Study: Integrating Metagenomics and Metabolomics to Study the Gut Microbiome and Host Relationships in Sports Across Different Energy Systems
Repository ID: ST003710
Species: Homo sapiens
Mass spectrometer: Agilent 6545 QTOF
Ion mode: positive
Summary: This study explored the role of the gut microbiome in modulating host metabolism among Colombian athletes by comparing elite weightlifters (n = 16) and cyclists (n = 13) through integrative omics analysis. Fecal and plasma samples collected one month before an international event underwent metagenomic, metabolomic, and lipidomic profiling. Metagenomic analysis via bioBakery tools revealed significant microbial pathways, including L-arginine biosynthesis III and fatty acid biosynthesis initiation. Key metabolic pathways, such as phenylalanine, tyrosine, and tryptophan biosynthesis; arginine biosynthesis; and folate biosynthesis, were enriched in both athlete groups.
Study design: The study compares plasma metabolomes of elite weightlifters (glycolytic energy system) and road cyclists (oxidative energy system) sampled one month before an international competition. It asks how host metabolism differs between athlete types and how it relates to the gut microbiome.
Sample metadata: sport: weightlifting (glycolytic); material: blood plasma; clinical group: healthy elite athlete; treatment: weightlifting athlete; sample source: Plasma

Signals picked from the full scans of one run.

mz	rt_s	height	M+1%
119.086	730	2.3e3	-
163.076	731	5.4e3	14
530.325	731	5.1e3	39
299.162	731	4.1e3	-
568.429	731	1.4e3	-
421.233	732	3.9e3	-
365.137	732	2.9e3	-
923.062	732	1.6e3	-
548.372	733	8.4e3	41
224.128	734	4.8e3	-
141.114	734	1.3e3	-
532.339	735	5.8e3	-
594.353	735	3.9e3	-
768.552	735	1.5e3	-
416.373	736	2.8e3	-
271.264	736	2.7e3	-
548.315	736	1.3e3	-
346.009	737	1.8e3	-
434.363	737	1.3e3	-
452.374	739	4.2e3	-
414.358	739	3.4e3	32
84.946	739	1.3e3	-
219.175	739	1.3e3	-
358.369	740	3.9e3	32
385.379	740	2.0e3	-
466.330	740	1.9e3	-
458.348	740	1.8e3	46
386.383	740	1.3e3	-
309.327	741	5.1e3	-
468.310	741	2.3e3	-
566.399	741	1.5e3	-
355.284	741	1.5e3	-
323.165	742	2.0e3	-
440.410	742	2.0e3	-
449.362	742	1.6e3	-
111.044	743	7.0e3	-
101.060	743	6.4e3	-
281.173	743	4.5e3	17
369.384	743	3.9e3	24
129.055	743	1.8e3	-
55.054	743	1.7e3	-
185.117	743	1.6e3	-
464.314	744	6.7e3	35
544.386	744	1.9e3	93
530.359	745	6.6e3	43
577.171	745	2.7e3	33
522.876	745	2.2e3	-
68.982	745	1.3e3	-
104.107	746	7.2e3	-
500.362	746	5.2e3	57
548.312	746	3.0e3	-
492.350	746	2.3e3	-
609.277	746	1.9e3	-
522.397	746	1.4e3	-
552.325	746	1.4e3	-
223.064	747	7.1e3	-
491.848	747	1.9e3	-
570.354	748	5.6e3	41
478.348	748	4.2e3	55
105.034	748	3.6e3	-
259.112	748	3.6e3	-
469.836	748	2.7e3	51
787.665	749	1.7e3	-
447.822	750	4.8e3	35
456.335	750	3.6e3	66
112.100	750	1.6e3	-
135.080	750	1.4e3	-
319.285	751	2.9e3	-
459.180	751	2.7e3	-
98.971	751	1.3e3	-
850.611	752	3.7e3	53
425.810	752	3.3e3	49
443.206	752	3.2e3	-
341.267	752	3.1e3	-
273.185	752	2.9e3	-
149.059	752	2.2e3	-
434.322	752	1.8e3	53
225.043	753	9.0e3	-
355.071	753	6.9e3	39
371.102	753	6.5e3	-
297.083	753	5.3e3	31
224.064	753	4.4e3	-
411.094	753	3.9e3	-
225.061	753	3.8e3	-
207.033	753	3.6e3	-
421.225	753	2.5e3	-
161.096	753	2.4e3	-
324.363	754	3.0e3	30
403.797	754	1.4e3	-
327.196	754	1.3e3	-
239.202	755	1.5e3	-
107.086	756	1.5e3	-
313.155	757	2.3e3	-
399.178	757	2.2e3	-
157.013	757	1.5e3	-
122.054	757	1.3e3	-
121.040	758	8.7e3	-
111.008	758	8.5e3	-
729.592	758	8.2e3	52
259.155	758	7.4e3	16
93.034	758	7.0e3	-
757.622	758	6.9e3	-
139.003	758	6.3e3	-
590.384	758	6.2e3	43
360.364	758	5.2e3	26
731.605	758	5.1e3	-
496.375	758	4.3e3	-
834.602	758	4.3e3	-
523.360	758	4.3e3	-
719.569	758	3.9e3	60
687.545	758	3.0e3	33
818.605	758	2.8e3	39
715.576	758	2.6e3	-
820.622	758	2.0e3	61
799.669	758	1.9e3	-
68.998	758	1.8e3	-
150.050	758	1.7e3	-
691.540	758	1.6e3	-
798.596	758	1.6e3	-
732.607	759	8.4e3	-
191.144	759	7.0e3	-
772.587	759	6.9e3	53
705.591	759	6.3e3	53
813.683	759	6.3e3	44
811.669	759	5.7e3	-
506.361	759	5.4e3	-
792.591	759	5.4e3	49
812.670	759	5.0e3	-
306.092	759	4.8e3	-
598.388	759	4.3e3	-
689.561	759	4.1e3	52
291.068	759	3.7e3	-
701.561	759	3.4e3	-
788.663	759	3.3e3	-
836.617	759	2.9e3	43
730.539	759	2.5e3	-
744.555	759	2.4e3	-
165.091	759	2.4e3	-
102.955	759	1.9e3	-
221.155	759	1.8e3	-
158.154	759	1.7e3	-
135.117	759	1.6e3	-
820.582	759	1.3e3	-
839.636	759	1.3e3	-
395.278	760	4.2e3	-
355.285	760	3.3e3	-
302.020	760	2.9e3	-
315.196	760	2.3e3	-
209.154	760	2.2e3	-
771.575	760	1.7e3	-
301.216	761	3.5e3	-
121.072	761	1.7e3	-
445.331	761	1.4e3	-
272.260	761	1.3e3	-
546.372	762	2.6e3	-
372.347	762	1.5e3	-
613.452	762	1.5e3	-
503.335	762	1.4e3	-
416.370	762	1.3e3	-
540.425	763	2.3e3	-
658.475	763	1.7e3	-
524.366	764	4.4e3	45
569.427	764	2.2e3	-
493.836	764	1.7e3	65
536.372	765	5.5e3	32
385.293	766	6.9e3	18
363.311	766	4.9e3	24
502.347	766	4.4e3	56
503.205	766	3.8e3	28
525.401	766	3.6e3	-
380.338	766	2.1e3	-
406.330	766	1.8e3	-
746.610	766	1.5e3	-
401.268	766	1.4e3	-
487.232	767	4.5e3	-
465.250	767	3.5e3	-
570.426	767	1.7e3	-
132.102	767	1.3e3	-
480.336	768	5.1e3	60
481.374	768	3.2e3	-
942.636	768	2.0e3	59
419.316	768	1.6e3	-
89.940	768	1.5e3	-
135.080	768	1.3e3	-
471.823	769	2.4e3	84
133.101	769	1.4e3	-
341.306	770	7.4e3	29
898.611	770	6.1e3	43
437.348	770	5.6e3	33
395.278	770	4.4e3	-
305.270	770	4.3e3	-
449.809	770	3.9e3	54
458.323	770	3.3e3	62
311.296	770	3.2e3	-
355.285	770	2.6e3	-
485.291	770	2.1e3	-
534.391	770	1.6e3	-
71.086	770	1.3e3	-
496.377	771	5.5e3	31
195.123	771	2.9e3	-
133.086	771	2.7e3	-
415.304	771	2.1e3	-
227.201	771	1.8e3	-
57.070	771	1.6e3	-
504.308	771	1.5e3	-
62.929	771	1.5e3	-
151.097	771	1.5e3	-
366.322	771	1.4e3	-
327.252	771	1.4e3	-
101.949	771	1.3e3	-
239.149	772	1.6e3	-
494.361	773	4.3e3	35
228.233	773	2.2e3	-
427.796	773	2.1e3	-
728.442	773	1.8e3	-
427.391	773	1.7e3	-
862.506	774	1.6e3	-
846.541	774	1.3e3	-
407.338	775	2.7e3	-
551.394	775	1.5e3	-
646.279	776	7.2e3	36
506.361	776	6.4e3	-
104.107	776	5.8e3	-
623.291	776	4.9e3	45
820.527	776	4.5e3	-
606.287	776	3.8e3	-
626.296	776	3.7e3	-
487.281	776	3.2e3	-
607.291	776	2.6e3	-
869.374	776	2.3e3	-
628.293	776	2.0e3	-
662.253	776	2.0e3	-
613.260	776	1.6e3	-
592.347	776	1.6e3	-
619.295	776	1.6e3	-
616.267	776	1.4e3	-
277.216	776	1.3e3	-
424.364	777	4.8e3	32
732.604	777	3.6e3	-
566.342	777	2.2e3	-
531.258	777	2.2e3	51
259.170	777	2.0e3	-
429.320	778	6.6e3	23
503.334	778	1.9e3	-
405.337	778	1.7e3	-
185.118	778	1.4e3	-
184.099	779	2.6e3	-
167.994	779	2.4e3	-
395.242	779	2.0e3	-
547.232	779	1.9e3	-
705.479	779	1.7e3	-
123.117	779	1.7e3	-
920.453	779	1.5e3	-
141.114	779	1.3e3	-
437.327	780	1.9e3	-
477.317	780	1.5e3	-
115.964	780	1.3e3	-
102.955	780	1.3e3	-
774.591	781	1.3e3	-
661.453	782	2.3e3	-
102.092	782	2.3e3	-
445.332	782	1.3e3	-
454.387	783	5.2e3	-
880.478	783	2.7e3	78
311.164	783	1.5e3	-
451.362	783	1.4e3	-
312.363	784	8.5e3	24
468.390	784	7.6e3	29
575.285	784	4.9e3	34
473.346	784	4.0e3	-
232.170	784	3.4e3	-
617.427	784	2.8e3	47
485.321	784	1.5e3	-
59.931	784	1.4e3	-
591.258	784	1.3e3	-
121.072	784	1.3e3	-
400.380	785	9.0e3	24
905.482	785	2.2e3	-
311.295	785	1.7e3	-
140.068	785	1.5e3	-
860.502	785	1.5e3	-
464.346	785	1.3e3	-
573.400	786	4.1e3	39
472.327	786	2.0e3	-
908.507	786	1.7e3	71
607.181	787	7.8e3	37
454.375	787	2.2e3	-
386.382	787	1.9e3	-
481.354	787	1.5e3	-
279.094	787	1.4e3	-
886.490	787	1.4e3	-
465.357	787	1.3e3	-
504.306	787	6.7e3	23
279.232	787	6.0e3	31
529.375	787	5.6e3	31
473.363	787	4.0e3	-
464.315	787	3.6e3	-
538.244	787	2.7e3	-
249.185	787	2.6e3	-
810.651	787	2.2e3	-
884.498	787	2.2e3	-
191.143	787	1.8e3	-
465.319	787	1.8e3	-
505.351	787	1.8e3	-
504.341	787	1.8e3	-
263.238	787	1.6e3	-
502.329	787	1.5e3	-
883.499	787	1.4e3	-
228.269	787	1.4e3	-
690.563	787	1.4e3	-
752.558	787	1.4e3	-
520.339	787	1.3e3	-
718.570	787	1.3e3	-
223.170	787	1.3e3	-
619.491	788	7.4e3	45
360.290	788	5.6e3	-
904.478	788	4.4e3	-
107.049	788	3.6e3	-
654.422	788	3.3e3	-
619.308	788	2.9e3	-
483.366	788	2.8e3	-
517.372	788	2.2e3	-
121.101	788	1.9e3	-
461.324	788	1.5e3	-
890.528	788	1.5e3	-
118.967	788	1.4e3	-
512.416	789	7.0e3	37
291.232	789	3.1e3	24
247.206	789	2.7e3	-
165.091	789	2.5e3	-
421.331	789	2.0e3	-
762.557	789	1.9e3	-
341.288	789	1.7e3	-
907.496	789	1.4e3	-
221.190	789	1.3e3	-
820.579	789	1.3e3	-
441.321	790	5.7e3	-
485.349	790	4.9e3	25
397.295	790	3.7e3	-
315.181	790	1.7e3	-
503.402	790	1.6e3	-
479.334	790	1.6e3	-
791.572	790	1.5e3	-
414.322	791	5.0e3	-
647.282	791	3.9e3	-
331.264	791	3.6e3	-
271.154	791	2.5e3	-
359.206	791	1.9e3	-
788.661	791	1.8e3	-
756.603	791	1.6e3	-
619.295	792	4.4e3	48
606.287	792	3.9e3	-
563.821	792	1.6e3	-
926.641	792	1.5e3	89
1085.693	793	9.0e3	65
125.000	793	7.4e3	-
623.292	793	6.9e3	50
550.830	793	6.6e3	82
869.374	793	6.3e3	44
812.513	793	5.8e3	108
797.036	793	5.7e3	99
1070.220	793	5.6e3	-
556.444	793	4.3e3	-
258.110	793	4.2e3	-
314.030	793	4.2e3	-
543.345	793	4.1e3	61
566.340	793	4.0e3	25
1091.701	793	3.2e3	78
805.026	793	3.0e3	-
1073.722	793	2.8e3	-
808.031	793	2.7e3	79
592.347	793	2.6e3	-
681.431	793	2.3e3	-
825.505	793	2.2e3	-
1067.212	793	2.1e3	-
316.025	793	1.7e3	-
864.478	793	1.6e3	116
824.004	793	1.3e3	-
503.256	793	1.3e3	-
580.292	794	7.5e3	44
550.388	794	6.4e3	32
487.281	794	5.6e3	37
641.451	794	4.6e3	-
535.356	794	3.9e3	87
281.664	794	2.1e3	-
943.111	794	1.9e3	95
843.989	794	1.7e3	-
561.820	794	1.3e3	-
607.291	795	2.6e3	-
608.324	795	2.3e3	-
682.434	795	2.3e3	-
549.363	795	1.9e3	-
891.356	795	1.6e3	60
580.795	795	1.3e3	-
646.280	796	9.1e3	-
568.337	796	1.8e3	-
797.588	796	1.6e3	-
613.262	796	1.6e3	-
746.567	796	1.5e3	-
681.932	796	1.5e3	-
